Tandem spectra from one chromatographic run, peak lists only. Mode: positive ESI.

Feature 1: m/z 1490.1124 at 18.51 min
m/z,Relative intensity
758.5870,100.00
732.5536,90.33
759.6457,90.28
733.5753,81.93
746.6033,15.27
772.5906,13.26
773.5850,11.43
747.6632,10.81
1432.1227,8.95
916.7656,6.44
915.6792,5.70
942.6820,5.40
941.6576,4.43

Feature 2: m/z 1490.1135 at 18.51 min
m/z,Relative intensity
758.6115,100.00
732.6082,94.19
772.6707,14.28
746.5994,13.92
915.6458,6.08
1431.2500,5.28
941.7585,4.70

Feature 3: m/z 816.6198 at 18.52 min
m/z,Relative intensity
758.6086,100.00
631.6171,98.44
675.5668,36.99
630.6905,18.96
629.6458,12.71
757.5880,9.95
756.7227,6.05

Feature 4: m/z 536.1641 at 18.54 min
m/z,Relative intensity
281.0511,100.00
299.0618,77.34
415.0368,56.20
149.0450,52.44
344.9767,17.91
341.0181,16.42
221.0845,13.87
147.0658,13.65
359.0287,12.70
326.9660,12.29
223.0637,11.88
167.0555,6.37
239.0949,4.81
355.0698,3.63
503.1073,3.60
225.0432,3.29

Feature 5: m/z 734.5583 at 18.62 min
m/z,Relative intensity
184.0708,100.00
185.0833,28.64
186.1084,12.04

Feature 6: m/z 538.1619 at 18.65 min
m/z,Relative intensity
283.0481,100.00
149.0448,91.06
281.0509,84.03
417.0350,78.52
301.0587,73.49
299.0615,68.36
282.0511,41.87
300.0622,31.01
346.9736,26.00
151.0413,24.60
147.0656,23.14
328.9632,21.39
343.0156,19.09
361.0253,17.16
221.0842,16.60
223.0653,15.89
416.0366,13.53
344.9760,12.35

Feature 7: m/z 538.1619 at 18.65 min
m/z,Relative intensity
521.0593,100.00
505.0767,41.99
283.0087,11.42
281.0084,6.17
282.0169,4.69

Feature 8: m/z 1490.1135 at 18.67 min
m/z,Relative intensity
758.5519,100.00
732.5498,89.84
772.5724,14.65
746.5341,14.54
915.5333,6.07
941.6345,5.37
1431.0137,5.13

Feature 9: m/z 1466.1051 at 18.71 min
m/z,Relative intensity
733.5736,100.00
732.5670,61.57
734.5728,50.93
747.5897,15.80
748.5476,8.83
746.5658,8.20
916.5802,6.25
1407.0961,5.19
917.7368,3.83

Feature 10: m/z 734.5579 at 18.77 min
m/z,Relative intensity
184.0839,100.00
185.1070,26.59
186.1034,12.20

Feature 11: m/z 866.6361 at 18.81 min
m/z,Relative intensity
808.5639,100.00
542.5908,17.09
541.5516,10.06
540.5284,5.30
681.5991,5.13
704.5895,3.44

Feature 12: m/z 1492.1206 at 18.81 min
m/z,Relative intensity
759.5757,100.00
733.5527,95.75
758.5555,57.76
732.5367,57.32
760.5375,57.32
734.6216,47.73
773.6636,17.33
747.5316,13.46
1433.0061,10.22
746.5486,9.89
748.5437,9.33
774.6378,8.80
772.6919,8.69
916.5880,6.59
942.6075,5.56
943.5917,4.15
917.6018,3.25

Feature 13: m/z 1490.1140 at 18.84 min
m/z,Relative intensity
758.5237,100.00
732.5212,89.06
772.5577,15.01
746.6116,13.17
1431.0309,5.90
941.6232,4.88
915.4962,4.81

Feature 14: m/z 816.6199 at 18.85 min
m/z,Relative intensity
758.5925,100.00
675.5502,80.18
631.6038,28.47
630.6099,3.62

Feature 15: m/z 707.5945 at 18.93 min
m/z,Relative intensity
184.0734,100.00
185.0771,26.29
186.0778,10.38

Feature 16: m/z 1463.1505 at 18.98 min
m/z,Relative intensity
758.5125,100.00
941.5430,92.14
705.5399,58.50
772.6089,8.47
719.5620,3.74

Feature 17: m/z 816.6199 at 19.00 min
m/z,Relative intensity
758.5674,100.00
675.5021,38.62
631.5635,19.35

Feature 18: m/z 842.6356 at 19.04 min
m/z,Relative intensity
784.6555,100.00
657.6500,37.01
701.5740,10.97
656.5956,9.33
783.7078,5.53

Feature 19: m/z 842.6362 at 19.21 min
m/z,Relative intensity
784.5892,100.00
657.5645,54.49
783.4550,33.91
701.4585,18.21
656.4984,9.45
659.5557,5.65
655.6480,4.75

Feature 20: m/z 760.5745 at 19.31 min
m/z,Relative intensity
184.0074,100.00
184.9922,28.49
185.9966,10.00
760.5687,3.26

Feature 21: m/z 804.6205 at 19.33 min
m/z,Relative intensity
184.0732,100.00
457.2025,98.73
343.1945,62.55
475.2123,47.12
663.5349,21.07
377.3040,10.60
479.1782,9.23
440.2292,8.17
625.4945,7.88
444.2205,7.33
621.4868,6.05
408.0575,5.42
203.7845,5.40
435.1049,4.98
528.3977,4.91
375.7649,4.86
186.8181,4.83
495.2069,4.74

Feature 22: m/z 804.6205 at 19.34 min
m/z,Relative intensity
746.5944,100.00
761.4668,17.03
663.5864,10.78

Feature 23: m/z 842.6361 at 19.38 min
m/z,Relative intensity
701.5610,100.00
784.5826,40.99
657.6058,23.60
656.6846,3.31

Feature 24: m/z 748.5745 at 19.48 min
m/z,Relative intensity
184.0734,100.00
185.0770,24.11
186.0777,10.08

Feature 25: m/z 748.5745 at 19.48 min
m/z,Relative intensity
184.0400,100.00
185.0297,29.93
364.2151,12.05
186.0415,10.55
624.4769,6.68
385.3081,6.25

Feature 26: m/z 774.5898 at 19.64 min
m/z,Relative intensity
183.9982,100.00
185.0330,21.97
390.2240,17.09
186.0266,6.95
385.2186,6.05
650.5564,4.78

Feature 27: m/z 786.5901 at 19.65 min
m/z,Relative intensity
184.0497,100.00
786.5828,22.79
185.0556,22.77
186.0670,6.60
743.5480,3.07

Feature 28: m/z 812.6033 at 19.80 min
m/z,Relative intensity
184.0609,100.00
185.0854,20.59
627.5452,14.47
208.0136,7.42
725.5579,6.68
605.5789,6.57
186.1015,4.23
714.6326,3.89

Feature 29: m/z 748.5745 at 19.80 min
m/z,Relative intensity
184.0734,100.00
185.0770,25.85
186.0777,10.17

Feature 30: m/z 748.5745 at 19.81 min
m/z,Relative intensity
184.0611,100.00
185.0384,26.12
364.2128,20.43
186.1183,10.76
385.2457,8.23
624.5212,7.98
730.5626,3.21

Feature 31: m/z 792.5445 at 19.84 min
m/z,Relative intensity
184.0734,100.00
651.5346,26.20
365.3054,11.21
95.0853,4.03
203.1795,3.03

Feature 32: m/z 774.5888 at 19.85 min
m/z,Relative intensity
184.0737,100.00
185.0877,22.00
390.2623,14.95
186.0699,7.51
650.5858,4.94
385.2889,4.04

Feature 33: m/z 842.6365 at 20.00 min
m/z,Relative intensity
657.5780,100.00
784.6476,81.74
783.6236,12.74
701.5762,9.08
656.5695,4.73
655.6456,3.39

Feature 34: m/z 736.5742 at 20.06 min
m/z,Relative intensity
184.0733,100.00
185.0769,25.63
186.0776,10.27

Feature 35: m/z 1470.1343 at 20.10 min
m/z,Relative intensity
735.6190,100.00
734.6140,58.25
736.5970,48.32
749.6207,13.31
748.5831,8.43
750.6261,6.79
918.6704,6.38
1411.1434,5.03
919.7175,4.03

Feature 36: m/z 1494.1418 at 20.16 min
m/z,Relative intensity
760.6145,100.00
734.5875,94.34
774.6693,14.62
748.6175,13.46
1435.1702,6.26
943.6794,6.08
917.6678,5.52

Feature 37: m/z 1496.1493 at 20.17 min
m/z,Relative intensity
761.6139,100.00
735.5934,89.99
734.6014,64.65
760.6383,63.04
762.5903,50.24
736.5730,41.65
749.6223,14.76
775.6308,14.67
748.5840,10.61
1437.0581,9.85
774.5891,8.81
776.6897,8.35
750.5786,4.95
944.7393,4.72
918.6077,4.68
945.7727,3.66
919.6805,3.23
943.4993,3.00

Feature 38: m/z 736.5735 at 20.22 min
m/z,Relative intensity
184.0732,100.00
185.0768,24.51
186.0774,10.21

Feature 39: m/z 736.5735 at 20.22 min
m/z,Relative intensity
184.0580,100.00
185.0559,30.22
186.0369,10.42

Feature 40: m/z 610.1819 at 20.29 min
m/z,Relative intensity
355.0699,100.00
221.0844,29.44
285.0095,20.17
281.0510,18.36
149.0449,14.32
400.9847,14.27
299.0617,14.10
415.0365,10.74
239.0948,10.06
266.9990,9.64
418.9951,4.86
344.9764,3.78
147.0656,3.62

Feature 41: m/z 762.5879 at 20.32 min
m/z,Relative intensity
184.0510,100.00
185.0346,28.15
186.0159,10.74

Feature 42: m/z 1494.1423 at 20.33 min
m/z,Relative intensity
760.5856,100.00
734.5752,91.11
774.5857,14.21
748.6105,12.62
943.6670,6.76
1435.1282,5.64
917.6534,4.80
733.6819,4.03

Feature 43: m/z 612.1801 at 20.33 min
m/z,Relative intensity
357.0677,100.00
355.0699,66.99
221.0843,47.07
356.0704,41.94
285.0093,32.74
149.0448,30.40
402.9827,22.19
287.0065,22.08
281.0508,21.26
223.0807,18.74
299.0613,18.46
283.0480,16.77
301.0587,15.27
266.9989,15.01
239.0947,14.26
286.0093,12.72
222.0847,12.27
417.0352,11.90

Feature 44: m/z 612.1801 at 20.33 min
m/z,Relative intensity
357.0296,100.00
355.0411,55.81
356.0600,39.70
579.1124,7.23
595.0472,5.72
373.0688,5.47
221.0625,4.72
281.0016,3.76
283.0975,3.60

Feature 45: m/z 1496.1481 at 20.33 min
m/z,Relative intensity
761.5695,100.00
735.5458,98.68
760.6345,52.98
762.5439,52.10
734.5510,50.78
736.5547,44.02
749.6172,18.62
775.5783,14.95
750.5754,9.84
776.6783,9.42
1437.0802,8.47
748.6132,7.61
944.6942,7.14
774.5488,6.56
945.7030,6.24
918.6516,6.13
919.6649,4.41

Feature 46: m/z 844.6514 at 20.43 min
m/z,Relative intensity
786.5860,100.00
703.5676,71.04
785.6419,12.44
659.6697,7.03
504.4567,6.09
784.5881,4.93
478.4808,3.64

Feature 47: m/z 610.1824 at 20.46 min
m/z,Relative intensity
355.0701,100.00
221.0845,38.26
285.0096,34.86
281.0510,26.15
149.0449,23.43
299.0618,20.92
400.9847,20.58
266.9992,17.09
239.0948,12.93
415.0364,9.38
344.9771,6.06
147.0656,5.95
418.9955,5.82
326.9663,3.43
225.0430,3.24
167.0554,3.18

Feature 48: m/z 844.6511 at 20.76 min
m/z,Relative intensity
703.5956,100.00
786.6534,65.67
659.6448,11.79
762.6227,4.61
785.6329,3.00

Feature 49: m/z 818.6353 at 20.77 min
m/z,Relative intensity
184.0734,100.00
677.5497,54.93
759.5236,10.50
504.3399,7.40
105.0709,6.58
635.5591,5.87
95.0859,5.22
146.9821,5.15
802.4445,4.86
380.2830,4.80
249.1116,4.71
512.7824,4.68
474.5613,4.53
656.6360,4.53
207.9457,4.45
203.2289,4.23
506.8850,4.20
259.7249,4.18

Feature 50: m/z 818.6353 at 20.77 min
m/z,Relative intensity
677.5571,100.00
760.5653,22.73
759.5392,13.95
633.5831,13.38

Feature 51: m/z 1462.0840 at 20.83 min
m/z,Relative intensity
603.5289,100.00
744.5523,67.09
577.5190,64.79
718.4855,36.25

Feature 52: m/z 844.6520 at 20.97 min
m/z,Relative intensity
786.5574,100.00
703.5669,33.94
659.6880,14.67
184.0814,13.44

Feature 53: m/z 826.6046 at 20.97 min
m/z,Relative intensity
184.0733,100.00
627.5343,50.49
341.3053,22.17
185.0771,21.23
186.0775,9.02
203.1793,4.57

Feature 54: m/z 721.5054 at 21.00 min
m/z,Relative intensity
580.5226,100.00
184.0917,43.02
578.5933,38.79
579.6369,30.13
184.9734,4.41
577.9611,3.97
663.6091,3.89
280.3028,3.07

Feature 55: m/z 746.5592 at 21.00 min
m/z,Relative intensity
605.5418,100.00
184.0733,58.25
604.5405,12.43
603.5348,6.57
185.0768,4.52
266.2559,3.52
265.2515,3.06

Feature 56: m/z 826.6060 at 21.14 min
m/z,Relative intensity
184.0734,100.00
185.0771,21.20
627.5341,11.40
186.0779,6.91
341.3061,4.45

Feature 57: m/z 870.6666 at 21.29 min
m/z,Relative intensity
812.5807,100.00
729.5373,24.15
788.5605,14.59
685.5792,13.66

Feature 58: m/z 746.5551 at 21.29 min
m/z,Relative intensity
605.5575,100.00
184.0373,59.96
604.6566,16.91
185.0224,8.97
603.5707,8.81

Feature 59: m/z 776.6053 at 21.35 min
m/z,Relative intensity
392.3002,100.00
184.0514,73.34
385.2870,33.76
185.0598,16.67
758.6127,16.10
652.6001,10.37
651.6889,6.13
186.0740,4.47

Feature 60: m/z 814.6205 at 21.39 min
m/z,Relative intensity
184.0366,100.00
185.0033,18.73

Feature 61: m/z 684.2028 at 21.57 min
m/z,Relative intensity
341.0183,100.00
359.0287,79.83
355.0705,75.83
221.0847,49.95
429.0891,48.17
149.0451,30.10
225.0432,28.47
285.0098,19.59
281.0513,18.90
400.9852,17.26
239.0951,16.05
299.0620,13.64
207.0326,9.35
475.0036,8.73
147.0658,8.44
266.9996,8.10
223.0639,7.16
418.9960,5.07

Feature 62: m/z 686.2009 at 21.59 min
m/z,Relative intensity
343.0158,100.00
341.0181,91.06
361.0264,78.08
359.0286,74.61
357.0681,70.56
355.0703,67.77
221.0846,64.99
431.0874,60.06
149.0450,54.30
342.0188,50.34
225.0432,41.36
360.0291,40.72
356.0712,34.69
429.0883,26.73
223.0799,24.30
430.0892,22.38
239.0950,21.33
285.0098,21.29

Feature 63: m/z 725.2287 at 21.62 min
m/z,Relative intensity
681.4641,100.00
682.4977,52.54
601.4607,17.35
386.2444,11.53
583.4038,6.22
164.0541,5.88
600.5718,4.79
627.5057,4.04
561.5443,3.90
412.2118,3.79
707.5794,3.66
626.5706,3.27

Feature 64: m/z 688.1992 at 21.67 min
m/z,Relative intensity
343.0157,100.00
361.0268,90.67
357.0677,81.30
344.0164,46.19
345.0142,44.51
223.0807,42.02
149.0449,41.85
221.0844,39.65
433.0850,38.55
363.0244,37.11
431.0877,36.94
358.0680,35.91
362.0269,35.60
360.0288,32.03
359.0626,31.74
342.0197,29.54
341.0171,27.49
356.0711,25.85

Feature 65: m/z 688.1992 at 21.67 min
m/z,Relative intensity
431.0484,100.00
433.0381,87.70
432.0543,57.81
430.0673,25.00
357.0552,22.46
429.0413,18.03
342.9671,15.92
359.0114,10.97
357.9987,9.82
356.0553,7.01
355.0411,6.95
344.9997,6.69
344.0680,5.13
341.9750,4.67
447.1941,4.34
671.2204,3.27

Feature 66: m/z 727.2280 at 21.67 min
m/z,Relative intensity
683.5170,100.00
684.3600,32.25
709.8303,18.62
459.2983,14.40
667.4759,14.04
364.3527,12.79
457.0908,12.32
603.5408,12.08
443.2439,9.78
546.6486,9.67
501.0999,8.94
441.2554,7.65
477.3024,7.23
461.1465,6.43
628.5691,6.26
393.3433,5.82
387.3960,5.65
602.5853,5.00

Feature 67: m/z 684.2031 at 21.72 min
m/z,Relative intensity
341.0182,100.00
359.0287,84.52
355.0703,73.68
221.0846,49.95
429.0889,47.09
149.0450,30.49
225.0432,28.25
281.0512,20.04
285.0099,17.82
239.0951,17.80
400.9850,16.17
299.0623,14.34
266.9992,8.71
475.0040,7.82
223.0636,7.62
147.0657,7.58
207.0324,7.46
418.9967,4.75

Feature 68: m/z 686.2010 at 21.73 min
m/z,Relative intensity
343.0160,100.00
341.0180,91.94
361.0266,86.04
359.0286,84.38
221.0845,77.93
357.0680,75.78
355.0707,75.54
149.0449,63.09
431.0877,61.23
342.0186,52.05
225.0431,48.58
360.0293,44.85
356.0718,35.55
281.0513,26.61
223.0800,26.42
239.0952,25.37
285.0101,25.24
429.0870,25.12

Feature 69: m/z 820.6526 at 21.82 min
m/z,Relative intensity
184.0733,100.00
679.5643,20.79
637.5714,14.31
761.5508,9.16
146.9818,8.18
478.3277,8.01
164.0083,7.12
343.1953,6.56
506.3584,6.49
507.3690,4.32
185.0774,4.03
636.5773,3.92
657.5804,3.59
120.9670,3.58
465.6594,3.21

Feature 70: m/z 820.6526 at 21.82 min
m/z,Relative intensity
679.5905,100.00
762.6215,70.80
761.5808,44.58
777.5405,19.82
677.8362,8.50
184.1385,5.99
678.6974,4.77
635.7385,3.88
691.9135,3.88
478.3864,3.47
506.4492,3.39

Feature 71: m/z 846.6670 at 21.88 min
m/z,Relative intensity
788.5860,100.00
705.5132,33.40
787.5459,10.96
786.5761,8.14
478.3939,5.42
661.7084,3.55
562.3629,3.15

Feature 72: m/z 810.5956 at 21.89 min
m/z,Relative intensity
627.5322,100.00
146.9820,88.53
751.5247,81.79
810.5991,57.23
605.5508,40.62
184.0735,15.20
628.5375,11.83
752.5314,9.99
606.5547,4.93
467.2535,3.26

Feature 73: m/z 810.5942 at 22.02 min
m/z,Relative intensity
146.9819,100.00
627.5320,79.83
605.5507,49.88
751.5245,27.95
810.5991,12.56
467.2537,5.64
184.0734,4.54

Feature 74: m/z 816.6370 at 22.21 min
m/z,Relative intensity
183.9980,100.00
184.9901,24.39
185.9902,10.18

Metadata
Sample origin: Homo sapiens
Acquired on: LTQ Orbitrap Velos
Run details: method: positive ion mode lipidomics, LC-MS/MS; material: cultured cells (lipid extract); strain: Huh7 cell line; treatment: Zika virus infection; time: 48 h post infection
Title: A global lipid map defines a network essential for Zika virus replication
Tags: lipidomics, Zika virus
